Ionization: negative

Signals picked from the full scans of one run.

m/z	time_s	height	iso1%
603.295	343	1.5e1	-
218.870	343	1.0e1	-
115.921	344	2.3e1	-
544.171	344	1.8e1	-
607.143	344	1.4e1	-
695.289	344	5.1e0	-
601.271	345	3.8e1	-
690.096	345	3.0e1	-
853.023	345	2.0e1	-
762.006	345	1.1e1	-
613.150	345	2.7e1	-
732.104	345	1.5e1	-
693.096	346	4.2e1	-
695.086	346	2.1e1	-
689.092	346	1.5e1	-
1238.290	346	9.1e0	-
728.091	346	7.1e0	-
726.063	347	2.2e1	-
619.311	347	1.7e1	-
635.273	347	1.1e1	-
547.090	347	7.1e0	-
123.904	347	5.1e0	-
577.319	347	1.1e1	-
587.141	347	1.0e1	-
521.344	348	1.5e1	-
134.988	348	1.1e1	-
208.033	348	1.1e1	-
103.923	349	1.5e1	-
575.132	349	7.1e0	-
100.931	349	1.0e1	-
819.274	350	1.7e1	-
165.905	350	5.4e0	-
959.288	351	1.2e1	-
475.244	351	5.1e0	-
758.227	352	9.2e0	-
561.324	352	8.1e0	-
427.155	352	2.3e1	-
678.131	352	1.3e1	-
134.896	352	4.6e0	-
179.103	353	1.7e1	-
